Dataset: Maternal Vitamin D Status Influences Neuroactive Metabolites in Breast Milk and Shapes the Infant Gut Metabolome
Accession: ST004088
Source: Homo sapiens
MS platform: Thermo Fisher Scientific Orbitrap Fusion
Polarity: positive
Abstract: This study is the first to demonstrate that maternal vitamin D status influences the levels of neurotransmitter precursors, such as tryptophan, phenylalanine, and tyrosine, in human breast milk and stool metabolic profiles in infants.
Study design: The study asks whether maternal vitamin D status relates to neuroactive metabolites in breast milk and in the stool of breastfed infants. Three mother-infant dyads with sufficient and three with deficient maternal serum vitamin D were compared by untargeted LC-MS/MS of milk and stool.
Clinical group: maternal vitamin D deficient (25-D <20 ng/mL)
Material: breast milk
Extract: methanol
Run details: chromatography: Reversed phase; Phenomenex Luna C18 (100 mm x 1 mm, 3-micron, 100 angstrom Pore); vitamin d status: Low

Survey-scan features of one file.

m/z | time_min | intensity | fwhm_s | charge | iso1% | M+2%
182.985 | 24.79 | 3.1e4 | 15 | - | - | -
372.303 | 24.79 | 2.0e4 | 21 | - | - | -
439.082 | 24.79 | 1.6e4 | 12 | - | - | -
140.962 | 24.79 | 1.3e4 | 10 | - | - | -
181.988 | 24.80 | 2.2e4 | 12 | - | - | -
371.402 | 24.80 | 1.6e4 | 18 | - | - | -
141.959 | 24.80 | 1.5e4 | 15 | - | - | -
234.097 | 24.80 | 1.2e4 | 20 | - | - | -
186.981 | 24.81 | 5.0e4 | 15 | - | - | -
174.957 | 24.81 | 4.2e4 | 18 | - | - | -
140.996 | 24.81 | 1.7e4 | 16 | - | - | -
167.013 | 24.81 | 1.2e4 | 14 | - | - | -
409.271 | 24.82 | 5.7e4 | 57 | 1 | 24 | -
319.224 | 24.82 | 2.7e4 | 19 | 1 | 18 | -
176.952 | 24.82 | 1.6e4 | 15 | - | - | -
343.151 | 24.82 | 1.6e4 | 11 | - | - | -
470.420 | 24.82 | 1.6e4 | 18 | 1 | 38 | -
369.352 | 24.82 | 1.4e4 | 8 | - | - | -
434.301 | 24.82 | 1.3e4 | 10 | - | - | -
321.167 | 24.84 | 1.2e4 | 14 | - | - | -
327.271 | 24.85 | 3.2e4 | 125 | - | - | -
395.304 | 24.85 | 2.2e4 | 29 | - | - | -
536.326 | 24.85 | 1.4e4 | 13 | - | - | -
369.319 | 24.86 | 1.6e4 | 6 | - | - | -
371.296 | 24.89 | 3.9e4 | 3 | - | - | -
434.301 | 24.90 | 1.2e4 | 5 | - | - | -
371.366 | 24.90 | 2.2e4 | 7 | - | - | -
342.131 | 24.90 | 1.2e4 | 19 | - | - | -
112.520 | 24.91 | 1.1e4 | 6 | - | - | -
217.105 | 24.95 | 7.7e4 | 388 | - | - | -
327.251 | 24.95 | 2.2e4 | 16 | - | - | -
322.295 | 24.95 | 1.4e4 | 13 | - | - | -
434.301 | 24.95 | 1.2e4 | 7 | - | - | -
371.262 | 24.97 | 2.0e4 | 4 | - | - | -
349.295 | 24.97 | 1.2e4 | 17 | - | - | -
371.337 | 24.99 | 4.0e4 | 19 | - | - | -
371.288 | 24.99 | 2.0e4 | 4 | - | - | -
372.304 | 25.01 | 2.0e4 | 6 | - | - | -
261.242 | 25.02 | 1.6e4 | 11 | - | - | -
307.691 | 25.03 | 9.2e4 | 26 | - | - | -
328.205 | 25.03 | 3.5e4 | 24 | - | - | -
305.269 | 25.03 | 2.5e4 | 17 | - | - | -
308.193 | 25.03 | 1.2e4 | 17 | - | - | -
308.689 | 25.04 | 4.1e4 | 25 | - | - | -
371.300 | 25.06 | 8.0e4 | 7 | 1 | 25 | -
306.691 | 25.06 | 1.9e4 | 22 | - | - | -
371.344 | 25.08 | 1.9e4 | 25 | - | - | -
123.079 | 25.08 | 1.3e4 | 366 | - | - | -
610.363 | 25.08 | 1.3e4 | 19 | 1 | 36 | -
305.691 | 25.09 | 3.7e4 | 24 | - | - | -
336.311 | 25.09 | 1.5e4 | 17 | - | - | -
319.284 | 25.09 | 1.2e4 | 35 | - | - | -
482.323 | 25.09 | 8.0e4 | 12 | 1 | 29 | -
265.253 | 25.09 | 1.9e4 | 12 | - | - | -
434.301 | 25.09 | 1.2e4 | 13 | - | - | -
341.266 | 25.10 | 1.6e4 | 17 | - | - | -
471.830 | 25.10 | 1.2e4 | 18 | - | - | -
284.911 | 25.12 | 1.7e4 | 21 | - | - | -
371.288 | 25.12 | 1.5e4 | 3 | - | - | -
371.267 | 25.12 | 1.4e4 | 10 | - | - | -
523.872 | 25.13 | 4.1e4 | 20 | - | - | -
309.186 | 25.14 | 2.3e4 | 22 | - | - | -
327.703 | 25.15 | 8.7e4 | 24 | - | - | -
306.190 | 25.16 | 4.7e4 | 23 | - | - | -
543.285 | 25.16 | 2.4e4 | 24 | - | - | -
379.238 | 25.16 | 1.5e4 | 22 | - | - | -
371.301 | 25.16 | 8.9e4 | 9 | 1 | 22 | -
524.371 | 25.16 | 6.5e4 | 14 | 1 | 44 | -
508.339 | 25.16 | 1.8e4 | 14 | 1 | 42 | -
328.701 | 25.18 | 3.8e4 | 25 | 2 | 43 | -
524.871 | 25.19 | 2.2e4 | 18 | - | - | -
371.289 | 25.19 | 1.7e4 | 7 | - | - | -
371.300 | 25.21 | 7.9e4 | 12 | 1 | 22 | -
371.362 | 25.22 | 2.2e4 | 5 | - | - | -
158.986 | 25.24 | 3.2e4 | 95 | - | - | -
205.098 | 25.25 | 1.4e4 | 6 | - | - | -
313.274 | 25.25 | 1.2e4 | 7 | - | - | -
590.425 | 25.26 | 1.6e4 | 14 | - | - | -
371.354 | 25.28 | 1.4e4 | 22 | - | - | -
371.341 | 25.30 | 2.7e4 | 3 | - | - | -
356.221 | 25.30 | 1.7e4 | 4 | - | - | -
353.268 | 25.30 | 2.2e4 | 12 | 1 | 25 | -
335.258 | 25.30 | 1.7e4 | 9 | - | - | -
546.399 | 25.30 | 1.7e4 | 15 | 1 | 39 | -
372.303 | 25.32 | 1.8e4 | 4 | - | - | -
438.797 | 25.32 | 2.4e4 | 16 | 2 | 69 | -
416.286 | 25.33 | 2.1e4 | 16 | - | - | -
372.304 | 25.33 | 1.8e4 | 10 | - | - | -
369.319 | 25.33 | 1.6e4 | 8 | - | - | -
417.286 | 25.34 | 5.9e4 | 18 | 2 | 61 | -
371.229 | 25.34 | 1.7e4 | 19 | - | - | -
369.313 | 25.34 | 1.3e4 | 3 | - | - | -
221.618 | 25.35 | 6.7e4 | 5 | - | - | -
190.001 | 25.35 | 5.4e4 | 13 | - | - | -
211.206 | 25.35 | 4.3e4 | 14 | - | - | -
397.191 | 25.35 | 3.3e4 | 13 | - | - | -
418.284 | 25.35 | 2.5e4 | 17 | 1 | 19 | -
597.526 | 25.35 | 2.1e4 | 9 | - | - | -
434.300 | 25.35 | 1.3e4 | 13 | - | - | -
568.408 | 25.36 | 8.6e4 | 12 | 1 | 45 | 19
331.715 | 25.36 | 7.2e4 | 10 | - | - | -
332.712 | 25.36 | 3.4e4 | 8 | - | - | -
483.333 | 25.36 | 2.3e4 | 8 | 1 | 31 | -
222.616 | 25.37 | 2.7e4 | 11 | - | - | -
365.245 | 25.37 | 2.5e4 | 11 | 2 | 42 | -
516.366 | 25.37 | 2.1e4 | 9 | - | - | -
405.178 | 25.37 | 1.9e4 | 15 | - | - | -
415.787 | 25.37 | 1.2e4 | 18 | - | - | -
567.910 | 25.37 | 1.2e4 | 10 | - | - | -
329.709 | 25.37 | 1.2e4 | 7 | - | - | -
332.211 | 25.39 | 7.5e4 | 10 | - | - | -
437.799 | 25.39 | 5.2e4 | 17 | 2 | 58 | -
330.213 | 25.39 | 3.1e4 | 9 | 2 | 41 | -
220.116 | 25.39 | 2.7e4 | 11 | - | - | -
191.617 | 25.39 | 2.7e4 | 13 | 2 | 28 | -
200.603 | 25.39 | 2.4e4 | 11 | 2 | 32 | -
229.216 | 25.39 | 2.4e4 | 11 | - | - | -
191.996 | 25.39 | 2.1e4 | 13 | - | - | -
219.618 | 25.39 | 1.8e4 | 13 | - | - | -
483.834 | 25.39 | 1.7e4 | 9 | - | - | -
473.349 | 25.39 | 1.5e4 | 8 | - | - | -
402.170 | 25.39 | 1.3e4 | 14 | - | - | -
242.628 | 25.39 | 1.2e4 | 8 | - | - | -
482.335 | 25.40 | 7.7e4 | 8 | 2 | 53 | -
568.909 | 25.40 | 6.5e4 | 10 | 2 | 60 | -
633.457 | 25.40 | 1.9e4 | 7 | 2 | 101 | -
223.113 | 25.40 | 1.8e4 | 11 | - | - | -
463.303 | 25.40 | 1.6e4 | 12 | - | - | -
502.373 | 25.40 | 1.5e4 | 11 | - | - | -
507.329 | 25.40 | 1.5e4 | 11 | - | - | -
481.336 | 25.40 | 1.3e4 | 10 | 2 | 57 | -
329.714 | 25.41 | 2.3e4 | 9 | - | - | -
188.000 | 25.41 | 1.4e4 | 13 | - | - | -
416.787 | 25.41 | 1.1e4 | 11 | - | - | -
322.226 | 25.41 | 2.4e4 | 10 | - | - | -
371.301 | 25.42 | 8.0e4 | 8 | - | - | -
241.630 | 25.42 | 2.2e4 | 14 | - | - | -
418.785 | 25.42 | 1.6e4 | 16 | - | - | -
408.299 | 25.43 | 1.6e4 | 15 | 2 | 72 | -
516.868 | 25.43 | 1.4e4 | 12 | - | - | -
405.263 | 25.43 | 1.2e4 | 11 | - | - | -
371.287 | 25.44 | 1.4e4 | 9 | - | - | -
434.300 | 25.44 | 1.3e4 | 8 | - | - | -
423.274 | 25.44 | 1.2e4 | 11 | - | - | -
419.276 | 25.44 | 1.9e4 | 13 | - | - | -
458.347 | 25.44 | 1.6e4 | 11 | - | - | -
567.409 | 25.44 | 1.4e4 | 12 | - | - | -
371.226 | 25.47 | 1.6e4 | 6 | - | - | -
492.426 | 25.47 | 1.3e4 | 20 | - | - | -
397.295 | 25.47 | 1.2e4 | 15 | - | - | -
375.250 | 25.48 | 3.9e4 | 17 | - | - | -
188.958 | 25.49 | 6.3e4 | 224 | - | - | -
227.128 | 25.50 | 2.1e4 | 31 | - | - | -
370.295 | 25.51 | 3.6e4 | 18 | - | - | -
371.352 | 25.51 | 1.2e4 | 11 | - | - | -
326.269 | 25.51 | 1.1e4 | 12 | - | - | -
183.102 | 25.52 | 3.2e4 | 20 | - | - | -
371.264 | 25.53 | 2.2e4 | 12 | - | - | -
372.304 | 25.53 | 2.2e4 | 9 | - | - | -
414.321 | 25.53 | 1.4e4 | 17 | - | - | -
331.224 | 25.54 | 3.1e4 | 15 | 1 | 17 | -
308.193 | 25.54 | 1.1e4 | 11 | - | - | -
371.301 | 25.57 | 9.0e4 | 6 | - | - | -
205.098 | 25.57 | 1.2e4 | 11 | - | - | -
371.226 | 25.59 | 1.8e4 | 6 | - | - | -
324.147 | 25.60 | 2.7e4 | 11 | 1 | 18 | 42
284.911 | 25.60 | 1.2e4 | 23 | - | - | -
174.957 | 25.62 | 1.1e4 | 15 | - | - | -
459.394 | 25.64 | 1.3e4 | 7 | - | - | -
434.301 | 25.65 | 1.6e4 | 12 | - | - | -
371.300 | 25.67 | 8.8e4 | 7 | 1 | 21 | -
328.205 | 25.67 | 3.3e4 | 97 | - | - | -
371.340 | 25.67 | 2.7e4 | 9 | - | - | -
371.366 | 25.70 | 1.8e4 | 14 | - | - | -
371.284 | 25.70 | 1.5e4 | 5 | - | - | -
371.352 | 25.70 | 1.4e4 | 7 | - | - | -
371.260 | 25.71 | 1.4e4 | 4 | - | - | -
371.292 | 25.73 | 2.0e4 | 8 | - | - | -
438.797 | 25.76 | 2.2e4 | 9 | 2 | 70 | -
241.630 | 25.76 | 1.6e4 | 12 | 2 | 31 | -
331.213 | 25.76 | 7.5e4 | 7 | 2 | 37 | -
437.799 | 25.76 | 6.2e4 | 13 | 2 | 51 | -
285.242 | 25.76 | 4.4e4 | 8 | 1 | 19 | -
568.408 | 25.76 | 4.3e4 | 8 | 2 | 76 | -
417.286 | 25.76 | 4.2e4 | 12 | 2 | 54 | -
299.258 | 25.76 | 3.7e4 | 39 | - | - | -
434.301 | 25.76 | 1.9e4 | 6 | - | - | -
332.712 | 25.76 | 1.4e4 | 5 | - | - | -
408.300 | 25.76 | 1.4e4 | 10 | - | - | -
220.116 | 25.76 | 1.3e4 | 12 | - | - | -
191.996 | 25.76 | 1.2e4 | 10 | - | - | -
303.253 | 25.77 | 3.5e4 | 9 | 1 | 19 | -
211.206 | 25.77 | 2.0e4 | 13 | - | - | -
371.227 | 25.77 | 1.6e4 | 4 | - | - | -
229.216 | 25.77 | 1.3e4 | 13 | - | - | -
190.001 | 25.78 | 3.0e4 | 12 | - | - | -
569.908 | 25.78 | 2.0e4 | 7 | - | - | -
418.284 | 25.78 | 1.8e4 | 11 | - | - | -
371.344 | 25.78 | 1.6e4 | 13 | - | - | -
219.618 | 25.78 | 1.3e4 | 9 | - | - | -
222.114 | 25.79 | 6.2e4 | 11 | 2 | 22 | -
482.335 | 25.79 | 1.7e4 | 7 | 2 | 69 | -
191.617 | 25.79 | 1.5e4 | 12 | - | - | -
416.286 | 25.79 | 1.2e4 | 17 | - | - | -
332.211 | 25.80 | 3.0e4 | 9 | - | - | -
221.618 | 25.82 | 3.7e4 | 11 | - | - | -
369.319 | 25.82 | 1.4e4 | 7 | - | - | -
365.245 | 25.83 | 1.5e4 | 13 | - | - | -
402.170 | 25.84 | 1.8e4 | 12 | - | - | -
434.300 | 25.86 | 1.7e4 | 13 | - | - | -
466.329 | 25.89 | 1.2e4 | 11 | - | - | -
371.365 | 25.91 | 1.5e4 | 12 | - | - | -
333.136 | 25.92 | 1.9e4 | 8 | - | - | -
371.263 | 25.95 | 2.3e4 | 4 | - | - | -
369.319 | 25.97 | 1.8e4 | 6 | - | - | -
371.403 | 25.99 | 1.3e4 | 16 | - | - | -
434.301 | 26.00 | 1.6e4 | 12 | - | - | -
430.795 | 26.01 | 1.4e4 | 13 | - | - | -
112.520 | 26.02 | 1.2e4 | 32 | - | - | -
430.294 | 26.03 | 2.6e4 | 11 | - | - | -
329.269 | 26.04 | 2.2e4 | 12 | - | - | -
450.807 | 26.04 | 1.1e4 | 9 | 2 | 69 | -
214.609 | 26.05 | 1.2e4 | 13 | - | - | -
495.569 | 26.05 | 1.2e4 | 12 | - | - | -
431.291 | 26.06 | 1.2e4 | 11 | 2 | 51 | -
213.611 | 26.06 | 3.2e4 | 13 | - | - | -
372.304 | 26.06 | 1.9e4 | 14 | - | - | -
311.258 | 26.07 | 3.6e4 | 12 | - | - | -
237.221 | 26.08 | 1.8e4 | 13 | - | - | -
371.263 | 26.08 | 1.6e4 | 5 | - | - | -
494.565 | 26.11 | 2.6e4 | 14 | - | - | -
371.290 | 26.11 | 1.6e4 | 5 | - | - | -
308.193 | 26.12 | 1.6e4 | 20 | - | - | -
471.830 | 26.12 | 1.2e4 | 40 | - | - | -
434.301 | 26.13 | 1.7e4 | 9 | - | - | -
371.263 | 26.14 | 2.0e4 | 4 | - | - | -
524.373 | 26.16 | 4.0e4 | 49 | - | - | -
371.301 | 26.18 | 7.5e4 | 8 | - | - | -
328.701 | 26.19 | 4.1e4 | 58 | 2 | 42 | -
305.691 | 26.19 | 3.1e4 | 91 | - | - | -
371.339 | 26.20 | 2.9e4 | 4 | - | - | -
371.289 | 26.20 | 1.4e4 | 2 | - | - | -
379.238 | 26.21 | 1.6e4 | 50 | - | - | -
503.359 | 26.21 | 1.3e4 | 11 | - | - | -
327.703 | 26.21 | 8.4e4 | 95 | - | - | -
523.872 | 26.21 | 5.2e4 | 51 | - | - | -
371.368 | 26.23 | 1.8e4 | 16 | - | - | -
371.267 | 26.23 | 1.2e4 | 3 | - | - | -
165.983 | 26.24 | 1.2e4 | 8 | - | - | -
512.415 | 26.24 | 1.2e4 | 13 | - | - | -
308.689 | 26.26 | 4.7e4 | 57 | - | - | -
524.871 | 26.26 | 2.9e4 | 48 | - | - | -
371.348 | 26.26 | 1.9e4 | 8 | - | - | -
297.242 | 26.26 | 1.2e4 | 23 | - | - | -
307.691 | 26.29 | 9.4e4 | 95 | - | - | -
371.263 | 26.29 | 2.0e4 | 10 | - | - | -
371.399 | 26.29 | 1.2e4 | 5 | - | - | -
371.288 | 26.29 | 1.2e4 | 5 | - | - | -
228.232 | 26.30 | 1.9e4 | 24 | - | - | -
370.314 | 26.30 | 1.7e4 | 179 | - | - | -
369.319 | 26.30 | 1.6e4 | 4 | - | - | -
371.364 | 26.30 | 1.9e4 | 5 | - | - | -
186.222 | 26.32 | 2.5e4 | 503 | - | - | -
340.285 | 26.32 | 2.4e4 | 10 | 1 | 26 | -
434.301 | 26.32 | 2.2e4 | 16 | - | - | -
371.301 | 26.33 | 7.6e4 | 4 | 1 | 22 | -
309.186 | 26.34 | 2.2e4 | 45 | - | - | -
403.232 | 26.35 | 4.8e4 | 10 | 1 | 22 | -
333.300 | 26.35 | 1.6e4 | 50 | - | - | -
385.294 | 26.35 | 1.3e4 | 35 | - | - | -
425.214 | 26.36 | 3.2e4 | 8 | 1 | 26 | -
525.371 | 26.36 | 2.9e4 | 27 | - | - | -
429.318 | 26.38 | 1.1e4 | 11 | - | - | -
289.274 | 26.39 | 1.3e4 | 32 | - | - | -
371.300 | 26.41 | 6.0e4 | 4 | - | - | -
363.311 | 26.44 | 1.9e4 | 14 | - | - | -
309.136 | 26.44 | 1.3e4 | 7 | - | - | -
371.288 | 26.44 | 1.1e4 | 6 | - | - | -
371.301 | 26.46 | 7.9e4 | 6 | 1 | 26 | -
147.065 | 26.47 | 8.9e4 | 14 | - | - | -
371.266 | 26.47 | 1.2e4 | 4 | - | - | -
336.326 | 26.47 | 1.3e4 | 17 | - | - | -
319.284 | 26.48 | 1.9e4 | 15 | - | - | -
371.402 | 26.50 | 1.2e4 | 4 | - | - | -
275.258 | 26.51 | 1.9e4 | 18 | - | - | -
111.522 | 26.52 | 2.7e4 | 79 | - | - | -
341.266 | 26.52 | 1.9e4 | 10 | - | - | -
280.263 | 26.53 | 1.2e4 | 14 | - | - | -
371.301 | 26.55 | 7.6e4 | 9 | 1 | 24 | -
371.290 | 26.57 | 1.8e4 | 6 | - | - | -
372.304 | 26.57 | 1.7e4 | 3 | - | - | -
371.228 | 26.58 | 1.5e4 | 13 | - | - | -
371.352 | 26.62 | 1.2e4 | 8 | - | - | -
371.365 | 26.63 | 1.9e4 | 4 | - | - | -
300.290 | 26.64 | 1.2e4 | 14 | - | - | -
434.301 | 26.68 | 2.6e4 | 18 | - | - | -
371.301 | 26.72 | 7.4e4 | 6 | - | - | -
369.319 | 26.72 | 1.2e4 | 3 | - | - | -
228.124 | 26.74 | 1.4e4 | 9 | - | - | -
355.284 | 26.75 | 6.9e4 | 8 | 1 | 25 | -
263.237 | 26.75 | 3.6e4 | 11 | 1 | 23 | -
226.619 | 26.76 | 3.6e4 | 12 | - | - | -
207.103 | 26.77 | 2.3e4 | 11 | - | - | -
443.302 | 26.79 | 4.2e4 | 11 | 2 | 53 | -
372.304 | 26.79 | 1.6e4 | 4 | - | - | -
620.439 | 26.79 | 1.3e4 | 6 | 2 | 67 | -
206.106 | 26.79 | 6.6e4 | 10 | - | - | -
383.244 | 26.79 | 2.1e4 | 9 | 2 | 60 | -
227.617 | 26.79 | 1.6e4 | 11 | - | - | -
147.065 | 26.80 | 8.8e4 | 2 | - | - | -
434.301 | 26.80 | 2.3e4 | 10 | - | - | -
206.607 | 26.82 | 1.4e4 | 11 | - | - | -
371.337 | 26.84 | 4.1e4 | 4 | - | - | -
371.301 | 26.85 | 7.0e4 | 4 | - | - | -
522.597 | 26.87 | 8.0e4 | 13 | 1 | 36 | 9
403.248 | 26.87 | 1.6e4 | 25 | - | - | -
434.301 | 26.92 | 2.5e4 | 6 | - | - | -
371.301 | 26.93 | 5.9e4 | 5 | 1 | 26 | -
371.401 | 26.94 | 1.1e4 | 27 | - | - | -
147.065 | 26.96 | 8.4e4 | 26 | - | - | -
371.280 | 26.96 | 1.4e4 | 4 | - | - | -
112.018 | 26.97 | 8.8e4 | 8 | - | - | -
141.983 | 26.97 | 6.2e4 | 58 | - | - | -
173.078 | 26.97 | 3.6e4 | 363 | - | - | -
309.242 | 26.99 | 1.4e4 | 10 | - | - | -
371.267 | 26.99 | 1.2e4 | 5 | - | - | -
371.301 | 27.03 | 6.2e4 | 6 | - | - | -
371.365 | 27.03 | 1.4e4 | 10 | - | - | -
369.320 | 27.04 | 1.1e4 | 5 | - | - | -
371.300 | 27.05 | 6.0e4 | 4 | - | - | -
371.227 | 27.06 | 1.6e4 | 22 | - | - | -
147.931 | 27.07 | 7.6e4 | 200 | - | - | -
407.279 | 27.07 | 1.7e4 | 13 | - | - | -
162.076 | 27.08 | 6.3e4 | 366 | 1 | 8 | -
335.151 | 27.09 | 9.3e4 | 19 | 1 | 21 | 46
251.047 | 27.10 | 1.6e4 | 12 | - | - | -
371.266 | 27.11 | 1.2e4 | 8 | - | - | -
352.321 | 27.12 | 2.3e4 | 23 | - | - | -
206.106 | 27.13 | 3.8e4 | 6 | - | - | -
279.232 | 27.13 | 2.2e4 | 12 | - | - | -
263.237 | 27.13 | 2.1e4 | 12 | - | - | -
371.301 | 27.14 | 7.5e4 | 8 | 1 | 23 | -
207.103 | 27.15 | 1.4e4 | 10 | - | - | -
377.266 | 27.16 | 4.0e4 | 8 | - | - | -
355.284 | 27.16 | 3.5e4 | 9 | 1 | 26 | -
337.274 | 27.16 | 2.9e4 | 8 | 1 | 27 | -
383.244 | 27.16 | 1.3e4 | 8 | 2 | 61 | -
206.106 | 27.17 | 3.7e4 | 6 | - | - | -
195.088 | 27.19 | 6.1e4 | 79 | - | - | -
443.302 | 27.19 | 2.0e4 | 12 | - | - | -
372.304 | 27.19 | 1.6e4 | 7 | - | - | -
267.268 | 27.20 | 1.5e4 | 233 | - | - | -
371.366 | 27.20 | 1.5e4 | 8 | - | - | -
371.348 | 27.20 | 1.2e4 | 3 | - | - | -
371.261 | 27.21 | 1.5e4 | 2 | - | - | -
609.469 | 27.22 | 1.3e4 | 30 | - | - | -
526.431 | 27.23 | 1.4e4 | 14 | 1 | 29 | -
475.377 | 27.24 | 1.7e4 | 10 | - | - | -
479.370 | 27.24 | 1.1e4 | 11 | - | - | -
471.329 | 27.24 | 1.2e4 | 10 | - | - | -
523.872 | 27.25 | 2.1e4 | 28 | 2 | 81 | -
112.018 | 27.28 | 8.0e4 | 14 | - | - | -
465.378 | 27.29 | 1.2e4 | 13 | - | - | -
371.301 | 27.30 | 7.1e4 | 11 | - | - | -
482.405 | 27.30 | 1.7e4 | 13 | - | - | -
536.612 | 27.30 | 1.4e4 | 14 | - | - | -
147.065 | 27.33 | 7.2e4 | 21 | - | - | -
371.335 | 27.33 | 2.5e4 | 4 | - | - | -
309.186 | 27.35 | 1.9e4 | 12 | - | - | -
421.352 | 27.36 | 1.9e4 | 15 | 1 | 26 | -
443.334 | 27.39 | 2.4e4 | 15 | 1 | 31 | -
487.360 | 27.39 | 1.5e4 | 11 | - | - | -
371.340 | 27.40 | 2.2e4 | 9 | - | - | -
459.385 | 27.44 | 2.9e4 | 19 | - | - | -
129.055 | 27.45 | 9.1e4 | 49 | - | - | -
399.308 | 27.45 | 3.6e4 | 10 | 1 | 16 | -
377.326 | 27.45 | 3.2e4 | 15 | - | - | -
438.379 | 27.45 | 1.7e4 | 15 | - | - | -
355.282 | 27.48 | 2.8e4 | 12 | 1 | 19 | -
367.189 | 27.48 | 2.7e4 | 10 | 1 | 22 | 42
394.353 | 27.48 | 1.8e4 | 13 | 1 | 29 | -
350.327 | 27.48 | 1.4e4 | 11 | - | - | -
305.247 | 27.48 | 1.2e4 | 10 | - | - | -
371.301 | 27.50 | 6.1e4 | 10 | - | - | -
500.412 | 27.51 | 2.5e4 | 6 | - | - | -
641.571 | 27.51 | 1.3e4 | 10 | - | - | -
405.321 | 27.52 | 1.8e4 | 12 | - | - | -
403.342 | 27.52 | 1.8e4 | 7 | - | - | -
565.443 | 27.52 | 1.6e4 | 48 | - | - | -
437.236 | 27.52 | 1.4e4 | 37 | - | - | -
371.264 | 27.53 | 1.4e4 | 8 | - | - | -
371.367 | 27.53 | 1.3e4 | 5 | - | - | -
288.290 | 27.53 | 1.2e4 | 39 | - | - | -
371.340 | 27.53 | 1.2e4 | 2 | - | - | -
501.415 | 27.56 | 1.2e4 | 9 | - | - | -
552.635 | 27.59 | 1.2e4 | 20 | - | - | -
112.018 | 27.60 | 6.5e4 | 8 | - | - | -
235.634 | 27.62 | 2.1e4 | 13 | - | - | -
371.336 | 27.63 | 2.8e4 | 8 | - | - | -
371.301 | 27.64 | 5.0e4 | 4 | - | - | -
